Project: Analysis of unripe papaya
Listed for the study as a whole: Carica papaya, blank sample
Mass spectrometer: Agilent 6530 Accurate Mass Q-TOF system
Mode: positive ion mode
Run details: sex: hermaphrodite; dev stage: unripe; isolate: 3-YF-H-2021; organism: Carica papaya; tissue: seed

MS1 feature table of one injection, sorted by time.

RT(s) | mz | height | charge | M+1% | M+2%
121 | 868.778 | 1.5e3 | - | - | -
121 | 280.103 | 2.9e3 | - | - | -
121 | 601.203 | 2.1e3 | 1 | 44 | -
121 | 486.176 | 1.9e3 | - | - | -
121 | 308.109 | 1.6e3 | - | - | -
122 | 652.228 | 2.4e3 | 1 | 30 | -
122 | 638.220 | 1.9e3 | - | - | -
122 | 176.051 | 1.9e3 | - | - | -
122 | 664.116 | 1.6e3 | - | - | -
122 | 396.031 | 1.3e3 | - | - | -
122 | 203.048 | 3.8e3 | - | - | -
122 | 271.080 | 3.7e3 | - | - | -
122 | 438.169 | 3.7e3 | - | - | -
122 | 543.130 | 3.6e3 | - | - | -
122 | 344.124 | 3.3e3 | - | - | -
122 | 220.112 | 2.1e3 | - | - | -
122 | 189.084 | 1.5e3 | - | - | -
122 | 545.148 | 1.4e3 | - | - | -
122 | 338.103 | 1.3e3 | - | - | -
122 | 837.132 | 3.4e3 | 1 | 36 | -
122 | 875.268 | 2.6e3 | 1 | 36 | -
122 | 187.105 | 2.5e3 | - | - | -
122 | 370.582 | 2.2e3 | - | - | -
122 | 247.085 | 2.1e3 | - | - | -
122 | 225.012 | 1.5e3 | - | - | -
122 | 229.071 | 1.3e3 | - | - | -
122 | 181.086 | 2.9e3 | - | - | -
122 | 168.063 | 2.9e3 | - | - | -
122 | 109.027 | 2.6e3 | - | - | -
122 | 203.096 | 1.9e3 | - | - | -
122 | 883.253 | 1.8e3 | 2 | 68 | -
122 | 225.016 | 1.4e3 | - | - | -
123 | 144.064 | 3.8e3 | - | - | -
123 | 164.067 | 2.8e3 | - | - | -
123 | 545.142 | 2.1e3 | - | - | -
123 | 527.156 | 1.4e3 | - | - | -
123 | 258.104 | 1.3e3 | - | - | -
123 | 246.094 | 1.6e3 | - | - | -
123 | 807.179 | 2.6e3 | 1 | 37 | -
123 | 385.090 | 2.2e3 | - | - | -
123 | 61.039 | 1.8e3 | - | - | -
123 | 875.767 | 1.8e3 | - | - | -
123 | 193.056 | 1.8e3 | - | - | -
123 | 698.221 | 1.8e3 | 2 | 44 | -
123 | 745.207 | 1.2e3 | - | - | -
123 | 519.176 | 2.9e3 | - | - | -
123 | 713.195 | 2.7e3 | 2 | 44 | -
123 | 118.080 | 2.2e3 | - | - | -
123 | 414.044 | 1.7e3 | - | - | -
123 | 613.185 | 1.3e3 | 2 | 56 | -
124 | 541.639 | 3.7e3 | 2 | 70 | -
124 | 261.105 | 1.7e3 | - | - | -
124 | 73.029 | 1.5e3 | - | - | -
124 | 222.093 | 1.2e3 | - | - | -
124 | 280.098 | 3.4e3 | - | - | -
124 | 128.042 | 3.2e3 | - | - | -
124 | 186.074 | 2.5e3 | - | - | -
124 | 245.052 | 1.6e3 | - | - | -
124 | 353.150 | 1.3e3 | - | - | -
124 | 371.096 | 3.1e3 | 2 | 29 | -
124 | 415.051 | 1.4e3 | - | - | -
124 | 396.035 | 1.4e3 | - | - | -
124 | 624.230 | 1.3e3 | - | - | -
124 | 504.191 | 1.2e3 | 1 | 44 | -
124 | 146.115 | 3.0e3 | - | - | -
124 | 385.092 | 2.2e3 | - | - | -
124 | 369.083 | 1.4e3 | - | - | -
124 | 709.205 | 1.3e3 | - | - | -
124 | 624.223 | 1.2e3 | 1 | 42 | -
124 | 371.594 | 1.2e3 | - | - | -
125 | 184.065 | 3.0e3 | - | - | -
125 | 355.605 | 1.9e3 | - | - | -
125 | 253.112 | 1.7e3 | - | - | -
125 | 274.582 | 1.4e3 | - | - | -
125 | 605.197 | 1.3e3 | - | - | -
125 | 203.143 | 1.2e3 | - | - | -
125 | 143.021 | 2.4e3 | - | - | -
125 | 577.108 | 1.8e3 | - | - | -
125 | 363.609 | 1.4e3 | - | - | -
125 | 199.099 | 1.3e3 | - | - | -
125 | 289.558 | 1.3e3 | - | - | -
125 | 115.038 | 3.3e3 | - | - | -
125 | 183.550 | 2.4e3 | - | - | -
125 | 495.016 | 2.4e3 | - | - | -
125 | 213.067 | 2.0e3 | - | - | -
125 | 242.088 | 1.7e3 | - | - | -
125 | 573.107 | 1.4e3 | - | - | -
125 | 545.149 | 1.4e3 | 1 | 54 | -
125 | 275.999 | 1.4e3 | - | - | -
125 | 115.085 | 1.3e3 | - | - | -
125 | 155.018 | 2.2e3 | - | - | -
125 | 501.128 | 1.5e3 | - | - | -
125 | 839.236 | 1.4e3 | - | - | -
125 | 301.134 | 1.3e3 | - | - | -
125 | 301.018 | 1.2e3 | - | - | -
125 | 531.138 | 1.2e3 | - | - | -
126 | 411.097 | 3.5e3 | - | - | -
126 | 213.064 | 2.2e3 | - | - | -
126 | 607.208 | 2.0e3 | 1 | 44 | -
126 | 113.076 | 1.4e3 | - | - | -
